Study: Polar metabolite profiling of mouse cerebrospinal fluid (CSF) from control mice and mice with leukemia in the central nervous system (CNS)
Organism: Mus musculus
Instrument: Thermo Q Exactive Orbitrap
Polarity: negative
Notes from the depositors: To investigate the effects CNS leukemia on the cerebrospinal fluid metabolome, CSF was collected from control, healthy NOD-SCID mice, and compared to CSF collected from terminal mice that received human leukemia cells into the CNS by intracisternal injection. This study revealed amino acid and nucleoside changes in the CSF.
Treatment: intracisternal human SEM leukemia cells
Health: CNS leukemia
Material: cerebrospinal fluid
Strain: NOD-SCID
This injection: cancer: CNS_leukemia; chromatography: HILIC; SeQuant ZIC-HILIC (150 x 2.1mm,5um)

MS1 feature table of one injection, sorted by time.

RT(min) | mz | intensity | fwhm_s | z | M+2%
6.37 | 89.021 | 2.3e6 | 5 | - | -
6.37 | 148.994 | 1.6e6 | 29 | - | -
6.37 | 395.941 | 8.7e5 | 9 | - | -
6.37 | 307.048 | 5.0e5 | 5 | - | -
6.39 | 89.002 | 1.4e6 | 17 | - | -
6.39 | 87.996 | 6.4e5 | 8 | - | -
6.42 | 303.054 | 5.4e5 | 16 | - | -
6.42 | 154.051 | 5.2e5 | 8 | - | -
6.42 | 315.053 | 4.7e5 | 9 | - | -
6.45 | 394.751 | 1.2e6 | 7 | - | -
6.45 | 214.053 | 9.8e5 | 25 | - | -
6.45 | 726.996 | 6.5e5 | 21 | - | -
6.45 | 551.042 | 5.9e5 | 21 | - | -
6.45 | 585.012 | 5.5e5 | 27 | - | -
6.45 | 152.985 | 5.0e5 | 8 | - | -
6.45 | 399.960 | 4.9e5 | 4 | - | -
6.45 | 269.032 | 4.7e5 | 6 | - | -
6.47 | 159.030 | 3.9e6 | 25 | - | -
6.47 | 221.012 | 1.9e6 | 6 | - | -
6.47 | 141.019 | 1.9e6 | 25 | - | -
6.47 | 566.978 | 1.0e6 | 30 | - | -
6.47 | 198.041 | 8.1e5 | 32 | - | -
6.47 | 814.920 | 7.5e5 | 16 | - | -
6.47 | 219.068 | 6.9e5 | 11 | - | -
6.47 | 188.057 | 5.6e5 | 16 | - | -
6.50 | 187.049 | 2.3e6 | 6 | - | -
6.50 | 260.058 | 4.9e5 | 5 | - | -
6.53 | 161.009 | 3.4e6 | 38 | - | -
6.53 | 337.042 | 1.2e6 | 27 | - | -
6.53 | 192.088 | 8.3e5 | 16 | - | -
6.53 | 157.062 | 7.1e5 | 14 | - | -
6.53 | 181.072 | 6.4e5 | 14 | - | -
6.53 | 73.029 | 5.7e5 | 6 | - | -
6.53 | 220.083 | 5.7e5 | 6 | - | -
6.53 | 153.067 | 5.1e5 | 8 | - | -
6.53 | 237.125 | 4.9e5 | 21 | - | -
6.53 | 168.013 | 4.7e5 | 27 | - | -
6.55 | 217.053 | 1.7e6 | 33 | - | -
6.55 | 127.015 | 5.2e5 | 11 | - | -
6.55 | 201.088 | 4.9e5 | 6 | - | -
6.58 | 286.919 | 1.6e6 | 57 | - | -
6.58 | 289.057 | 7.2e5 | 6 | - | -
6.58 | 139.051 | 6.9e5 | 11 | - | -
6.58 | 144.030 | 5.2e5 | 6 | - | -
6.61 | 179.056 | 1.3e6 | 59 | - | -
6.61 | 187.033 | 1.2e6 | 19 | - | -
6.61 | 460.901 | 6.6e5 | 44 | - | -
6.61 | 395.170 | 6.4e5 | 6 | - | -
6.61 | 263.058 | 6.1e5 | 32 | - | -
6.61 | 280.104 | 6.1e5 | 11 | - | -
6.63 | 91.029 | 4.1e6 | 62 | - | -
6.63 | 243.032 | 3.3e6 | 31 | 1 | -
6.63 | 221.012 | 2.5e6 | 4 | - | -
6.63 | 289.037 | 2.1e6 | 41 | 1 | -
6.63 | 582.019 | 1.9e6 | 26 | - | -
6.63 | 287.058 | 1.3e6 | 22 | 1 | -
6.63 | 394.924 | 1.0e6 | 6 | - | -
6.63 | 114.024 | 8.5e5 | 25 | - | -
6.63 | 288.054 | 7.6e5 | 50 | - | -
6.63 | 89.033 | 6.4e5 | 5 | - | -
6.63 | 395.941 | 6.4e5 | 8 | - | -
6.63 | 598.975 | 6.2e5 | 3 | - | -
6.63 | 160.025 | 6.0e5 | 41 | - | -
6.63 | 148.033 | 5.3e5 | 38 | - | -
6.63 | 165.067 | 5.1e5 | 21 | - | -
6.63 | 556.982 | 5.0e5 | 19 | - | -
6.63 | 82.030 | 4.9e5 | 27 | - | -
6.63 | 211.025 | 4.9e5 | 21 | - | -
6.63 | 184.025 | 4.8e5 | 8 | - | -
6.66 | 154.015 | 4.6e6 | 49 | - | -
6.66 | 172.025 | 2.6e6 | 27 | - | -
6.66 | 115.021 | 2.6e6 | 30 | - | -
6.66 | 229.053 | 1.3e6 | 25 | - | -
6.66 | 261.079 | 6.6e5 | 16 | - | -
6.66 | 153.019 | 5.3e5 | 10 | - | -
6.66 | 158.046 | 5.2e5 | 32 | - | -
6.66 | 192.998 | 5.2e5 | 14 | - | -
6.68 | 358.083 | 5.0e5 | 22 | - | -
6.69 | 163.061 | 3.5e6 | 19 | - | -
6.69 | 98.025 | 1.1e6 | 33 | - | -
6.69 | 275.058 | 9.2e5 | 19 | - | -
6.69 | 188.050 | 6.4e5 | 6 | - | -
6.70 | 359.080 | 1.6e6 | 27 | - | -
6.70 | 490.954 | 8.6e5 | 25 | - | -
6.71 | 221.013 | 2.9e6 | 5 | - | -
6.71 | 89.047 | 1.6e6 | 16 | - | -
6.71 | 458.903 | 1.4e6 | 33 | 1 | -
6.71 | 201.058 | 9.2e5 | 17 | - | -
6.71 | 253.093 | 7.0e5 | 19 | - | -
6.71 | 295.886 | 5.2e5 | 3 | - | -
6.74 | 260.046 | 4.6e6 | 27 | - | -
6.74 | 196.979 | 2.3e6 | 6 | - | -
6.74 | 148.994 | 1.3e6 | 6 | - | -
6.74 | 394.752 | 9.4e5 | 6 | - | -
6.74 | 273.976 | 8.7e5 | 5 | - | -
6.74 | 422.996 | 8.3e5 | 4 | - | -
6.74 | 230.990 | 6.9e5 | 3 | - | -
6.74 | 203.037 | 6.0e5 | 24 | - | -
6.74 | 272.002 | 5.5e5 | 3 | - | -
6.74 | 379.007 | 4.7e5 | 6 | - | -
